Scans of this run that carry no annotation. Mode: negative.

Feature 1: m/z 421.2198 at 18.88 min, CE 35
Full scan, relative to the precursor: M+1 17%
154.051  100 / 232.075  30 / 249.157  19 / 403.344  17 / 245.090  16 / 275.233  15 / 266.184  14 / 364.367  13 / 188.132  12 / 320.353  12

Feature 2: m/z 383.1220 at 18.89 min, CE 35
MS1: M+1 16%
202.024  100 / 180.065  41 / 162.948  4

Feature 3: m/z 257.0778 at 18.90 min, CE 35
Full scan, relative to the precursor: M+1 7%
127.935  100 / 239.054  46 / 213.138  16 / 240.161  6 / 145.134  2 / 197.118  2 / 169.128  2

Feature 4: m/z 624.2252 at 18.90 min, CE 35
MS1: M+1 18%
495.180  100 / 443.341  35 / 421.244  17 / 394.256  11 / 442.221  11 / 588.208  10 / 217.118  7 / 534.288  6 / 605.481  6 / 420.376  4

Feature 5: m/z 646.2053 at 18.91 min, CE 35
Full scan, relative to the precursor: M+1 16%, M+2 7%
240.107  100 / 495.120  31 / 269.984  17 / 545.332  15 / 356.217  11 / 210.079  11 / 230.849  8 / 344.980  8 / 628.445  5 / 464.999  5

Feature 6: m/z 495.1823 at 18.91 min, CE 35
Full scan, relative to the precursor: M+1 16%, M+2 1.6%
346.054  100 / 346.983  55 / 406.881  50 / 219.941  41 / 406.035  41 / 345.013  38 / 395.359  27 / 394.311  27 / 396.338  25 / 315.248  24

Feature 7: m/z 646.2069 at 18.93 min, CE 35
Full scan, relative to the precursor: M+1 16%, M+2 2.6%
240.123  100 / 495.097  29 / 269.960  22 / 210.002  14 / 545.263  12 / 404.952  10 / 230.834  8 / 344.923  8 / 356.239  6 / 517.000  5

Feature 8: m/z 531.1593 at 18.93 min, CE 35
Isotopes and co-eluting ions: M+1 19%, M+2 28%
495.205  100 / 370.261  88 / 259.117  87 / 513.432  59 / 380.137  50 / 512.505  35 / 402.188  30 / 416.308  13 / 485.247  10 / 379.274  10

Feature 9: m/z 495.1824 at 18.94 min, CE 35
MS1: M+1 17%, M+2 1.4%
406.981  100 / 346.946  91 / 346.165  91 / 219.959  71 / 345.126  50 / 396.209  47 / 405.358  46 / 222.042  36 / 329.119  30 / 406.114  24

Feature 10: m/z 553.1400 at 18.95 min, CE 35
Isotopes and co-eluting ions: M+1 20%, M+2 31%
452.184  100 / 402.923  54 / 176.975  49 / 462.664  38 / 495.057  38 / 441.216  34 / 392.184  25 / 260.063  24 / 404.869  22 / 517.186  20

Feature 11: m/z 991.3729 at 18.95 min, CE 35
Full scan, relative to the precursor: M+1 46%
495.160  100 / 549.153  21 / 583.488  15 / 861.288  15 / 394.107  12 / 954.109  10 / 810.251  10 / 607.106  9 / 441.345  9 / 923.406  9

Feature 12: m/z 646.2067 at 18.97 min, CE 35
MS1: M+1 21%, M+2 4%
240.037  100 / 495.050  31 / 269.759  26 / 210.091  12 / 230.874  11 / 345.187  7 / 405.025  6 / 331.680  5 / 545.283  5 / 517.207  5

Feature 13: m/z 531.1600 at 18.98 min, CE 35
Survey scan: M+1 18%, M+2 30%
370.187  100 / 495.310  86 / 259.113  63 / 513.313  45 / 494.659  25 / 402.131  22 / 380.149  20 / 512.391  18 / 242.178  13 / 400.235  9

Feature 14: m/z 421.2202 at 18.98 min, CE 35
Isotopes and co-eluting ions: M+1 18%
154.042  100 / 232.197  27 / 377.368  15 / 188.139  13 / 320.330  13 / 266.145  11 / 364.341  10 / 249.219  10 / 267.159  9 / 223.189  7

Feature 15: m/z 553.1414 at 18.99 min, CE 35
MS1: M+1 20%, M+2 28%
452.233  100 / 176.925  78 / 402.973  77 / 441.195  57 / 278.082  43 / 463.069  38 / 495.121  38 / 517.291  25 / 345.132  24 / 535.185  21

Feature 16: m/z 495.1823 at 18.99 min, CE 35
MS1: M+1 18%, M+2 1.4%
345.968  100 / 346.985  93 / 406.101  79 / 407.066  77 / 345.036  60 / 219.792  48 / 220.977  42 / 404.939  40 / 395.196  35 / 396.160  30

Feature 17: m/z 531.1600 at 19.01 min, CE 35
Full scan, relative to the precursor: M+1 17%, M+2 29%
495.228  100 / 370.332  33 / 513.433  26 / 259.242  18 / 380.398  11 / 493.273  7 / 512.304  7 / 400.067  6 / 260.312  6 / 484.893  5

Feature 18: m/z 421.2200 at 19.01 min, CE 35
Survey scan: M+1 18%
153.946  100 / 232.149  28 / 188.131  17 / 249.244  14 / 377.428  13 / 275.209  13 / 320.210  12 / 364.293  10 / 403.417  9 / 267.263  9

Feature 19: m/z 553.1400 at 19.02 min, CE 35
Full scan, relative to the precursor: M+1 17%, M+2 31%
452.172  100 / 462.964  75 / 495.126  64 / 402.944  62 / 177.009  60 / 277.815  44 / 441.187  30 / 517.162  30 / 535.114  23 / 230.963  23

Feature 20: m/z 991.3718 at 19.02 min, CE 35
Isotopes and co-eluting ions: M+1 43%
495.209  100 / 947.581  21 / 955.009  20 / 563.616  19 / 818.095  14 / 917.243  13 / 957.278  12 / 862.793  10 / 567.789  9 / 946.688  9

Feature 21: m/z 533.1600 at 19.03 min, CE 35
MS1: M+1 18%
495.242  100 / 443.343  91 / 421.233  32 / 486.773  28 / 497.179  22 / 515.065  19 / 371.227  14 / 364.061  10 / 514.217  9 / 474.839  9

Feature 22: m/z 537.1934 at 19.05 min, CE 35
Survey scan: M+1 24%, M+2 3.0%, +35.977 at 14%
436.159  100 / 421.358  5 / 344.981  5 / 376.309  4 / 220.135  4 / 418.178  4 / 501.166  3 / 519.048  2 / 491.118  2

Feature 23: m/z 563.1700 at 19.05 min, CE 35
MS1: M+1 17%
495.176  100 / 517.080  66 / 230.958  65 / 331.814  34 / 456.808  23 / 171.054  18 / 526.659  12 / 404.856  8 / 432.119  8 / 356.138  5

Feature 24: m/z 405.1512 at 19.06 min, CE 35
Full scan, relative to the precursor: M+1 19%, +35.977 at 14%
279.192  100 / 202.095  83 / 186.035  52 / 359.191  43 / 387.302  34 / 274.117  31 / 276.048  25 / 361.282  23 / 369.067  20 / 292.908  20

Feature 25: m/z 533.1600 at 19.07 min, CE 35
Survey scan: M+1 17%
495.086  100 / 443.197  76 / 487.158  36 / 515.046  27 / 497.247  18 / 421.448  12 / 370.159  10 / 417.503  8 / 267.029  7 / 496.205  6

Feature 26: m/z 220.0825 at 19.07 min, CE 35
172.116  100 / 171.100  52 / 118.958  35 / 201.894  31 / 148.917  29 / 175.967  29 / 148.102  21 / 134.926  18 / 159.998  11 / 127.157  8

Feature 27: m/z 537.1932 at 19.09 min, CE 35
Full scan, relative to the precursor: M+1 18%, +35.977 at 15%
436.181  100 / 220.017  3 / 344.983  3 / 421.388  3 / 418.216  3 / 376.223  3 / 501.066  2

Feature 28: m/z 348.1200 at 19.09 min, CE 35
241.067  100 / 219.064  99 / 128.010  38 / 304.137  12 / 330.231  11 / 146.003  7 / 329.298  5 / 171.083  5 / 239.071  4 / 238.107  3

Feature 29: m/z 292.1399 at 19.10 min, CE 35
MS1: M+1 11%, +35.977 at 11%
202.000  100 / 244.070  64 / 129.960  18 / 88.926  16 / 232.022  16 / 142.043  13 / 180.103  11 / 248.140  9 / 214.239  7 / 274.099  7

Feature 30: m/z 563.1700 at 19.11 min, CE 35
495.196  100 / 517.000  89 / 230.837  55 / 432.217  40 / 356.265  31 / 171.009  26 / 456.959  20 / 526.989  17 / 431.169  14 / 404.845  13

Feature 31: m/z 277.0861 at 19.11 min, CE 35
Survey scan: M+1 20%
127.923  100 / 259.127  84 / 233.215  9 / 147.992  6 / 171.119  6 / 241.104  5 / 114.062  5 / 208.940  4 / 107.033  3 / 169.072  2

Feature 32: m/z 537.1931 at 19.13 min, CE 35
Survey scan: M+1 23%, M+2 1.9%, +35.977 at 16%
436.180  100 / 418.133  5 / 344.962  4 / 376.374  3 / 220.103  2

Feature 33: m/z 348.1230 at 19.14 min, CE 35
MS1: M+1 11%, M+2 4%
241.097  100 / 219.002  91 / 128.014  41 / 304.138  14 / 330.152  8 / 146.018  6 / 329.279  4 / 238.138  4 / 239.246  3 / 170.967  3

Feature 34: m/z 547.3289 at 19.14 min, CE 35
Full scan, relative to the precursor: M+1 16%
416.093  100 / 285.181  34 / 501.109  2

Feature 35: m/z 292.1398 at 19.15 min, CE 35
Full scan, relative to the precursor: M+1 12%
201.946  100 / 244.070  53 / 88.955  21 / 130.072  19 / 232.064  14 / 141.936  12 / 214.109  7 / 172.054  7 / 180.172  5 / 274.239  5

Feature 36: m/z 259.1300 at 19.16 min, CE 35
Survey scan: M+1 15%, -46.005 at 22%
241.103  100 / 128.026  17 / 130.032  15 / 215.236  12 / 167.053  3

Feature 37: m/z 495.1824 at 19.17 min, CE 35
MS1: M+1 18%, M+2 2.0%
345.084  100 / 405.054  60 / 219.915  59 / 394.247  30 / 404.427  13 / 201.989  11 / 284.890  8 / 184.065  6 / 387.264  3 / 154.118  3

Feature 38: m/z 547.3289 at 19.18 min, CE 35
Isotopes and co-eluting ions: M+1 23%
416.133  100 / 285.177  33

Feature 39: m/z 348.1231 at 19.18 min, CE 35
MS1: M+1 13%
241.043  100 / 219.111  97 / 128.009  33 / 304.267  12 / 330.189  8 / 146.063  5 / 171.064  4 / 329.326  4 / 239.249  3 / 238.152  3

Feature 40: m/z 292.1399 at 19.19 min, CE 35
202.071  100 / 244.143  53 / 88.962  26 / 141.977  22 / 130.026  18 / 232.127  14 / 274.123  10 / 214.093  9 / 172.112  8 / 100.970  6

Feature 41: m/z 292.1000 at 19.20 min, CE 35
201.976  100 / 244.155  59 / 141.951  24 / 130.061  21 / 88.955  19 / 232.043  14 / 214.155  7 / 274.154  7 / 100.995  6 / 242.185  5

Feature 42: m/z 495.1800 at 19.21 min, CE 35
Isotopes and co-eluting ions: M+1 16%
344.937  100 / 404.918  62 / 219.938  56 / 394.129  32 / 201.908  9 / 284.781  7 / 184.098  7 / 303.967  3 / 154.051  3 / 141.986  2

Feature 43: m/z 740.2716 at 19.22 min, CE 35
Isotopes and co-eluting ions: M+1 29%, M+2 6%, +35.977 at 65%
639.267  100 / 579.336  11 / 621.231  9 / 722.255  2

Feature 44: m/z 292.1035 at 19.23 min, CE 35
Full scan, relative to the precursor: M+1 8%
202.042  100 / 244.157  56 / 88.945  18 / 141.984  16 / 232.093  16 / 130.080  13 / 172.117  7 / 274.197  7 / 100.993  6 / 214.192  5

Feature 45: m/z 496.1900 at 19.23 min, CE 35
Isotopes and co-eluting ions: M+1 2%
345.983  100 / 344.966  82 / 406.019  68 / 219.898  62 / 405.183  44 / 221.007  43 / 395.203  30 / 394.305  21 / 365.053  15 / 450.096  14

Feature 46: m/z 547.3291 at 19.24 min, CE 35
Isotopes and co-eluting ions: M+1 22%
416.137  100 / 285.245  33

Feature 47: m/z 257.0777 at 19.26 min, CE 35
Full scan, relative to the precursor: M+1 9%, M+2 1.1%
239.055  100 / 128.022  6

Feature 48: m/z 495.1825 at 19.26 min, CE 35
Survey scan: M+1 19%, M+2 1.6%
345.016  100 / 404.894  54 / 219.942  50 / 394.160  27 / 184.004  9 / 201.926  9 / 284.963  5 / 274.256  4 / 387.256  4 / 154.013  3

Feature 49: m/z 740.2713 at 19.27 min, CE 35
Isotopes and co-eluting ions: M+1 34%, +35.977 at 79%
639.263  100 / 621.314  9 / 579.345  9

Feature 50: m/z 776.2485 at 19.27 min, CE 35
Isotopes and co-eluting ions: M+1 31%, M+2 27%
740.237  100 / 645.008  8 / 729.996  6 / 699.814  3 / 649.539  3 / 686.003  3 / 729.229  2

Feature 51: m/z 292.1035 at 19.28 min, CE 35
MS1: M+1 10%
202.030  100 / 244.152  63 / 141.913  20 / 129.968  16 / 232.148  14 / 274.007  11 / 172.127  8 / 100.968  7 / 160.864  7 / 179.987  4

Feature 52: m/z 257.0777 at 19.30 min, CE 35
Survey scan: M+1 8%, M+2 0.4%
239.047  100 / 127.947  7

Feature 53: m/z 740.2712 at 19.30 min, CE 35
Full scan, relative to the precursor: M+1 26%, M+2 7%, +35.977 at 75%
639.271  100 / 579.275  10 / 621.278  8 / 722.169  2

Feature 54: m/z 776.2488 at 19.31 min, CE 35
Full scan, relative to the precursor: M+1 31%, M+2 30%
740.317  100 / 637.112  6 / 729.710  4 / 645.201  3 / 630.508  3 / 660.942  3 / 640.756  2 / 657.951  2

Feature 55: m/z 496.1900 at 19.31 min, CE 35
346.045  100 / 345.002  97 / 405.981  63 / 394.111  43 / 395.269  32 / 219.887  31 / 405.128  30 / 220.910  30 / 427.993  23 / 450.039  21

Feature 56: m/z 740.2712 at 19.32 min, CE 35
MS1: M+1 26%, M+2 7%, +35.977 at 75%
640.379  100 / 639.292  41 / 580.277  12 / 622.258  8 / 621.232  3

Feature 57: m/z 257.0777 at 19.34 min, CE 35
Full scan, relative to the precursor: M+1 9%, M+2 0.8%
239.057  100 / 128.062  7

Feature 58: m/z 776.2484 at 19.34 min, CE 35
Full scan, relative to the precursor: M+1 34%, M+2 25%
740.286  100 / 630.335  34 / 729.529  12 / 644.916  10 / 631.092  10 / 649.523  5 / 608.449  5 / 470.952  4 / 580.406  4 / 686.488  3

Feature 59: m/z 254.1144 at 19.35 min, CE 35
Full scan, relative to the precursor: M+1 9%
236.062  100 / 174.100  57 / 210.094  45 / 154.068  29 / 193.162  28 / 156.003  15 / 110.036  11 / 117.023  9 / 191.799  8 / 165.033  8

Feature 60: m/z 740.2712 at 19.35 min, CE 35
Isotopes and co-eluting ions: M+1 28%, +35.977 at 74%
640.383  100 / 639.384  49 / 580.380  10 / 622.292  8 / 579.308  7 / 621.610  4 / 723.367  3

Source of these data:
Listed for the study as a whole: food metagenome, blank sample
Mass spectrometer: LTQ-FT (Thermo Fisher Scientific)
This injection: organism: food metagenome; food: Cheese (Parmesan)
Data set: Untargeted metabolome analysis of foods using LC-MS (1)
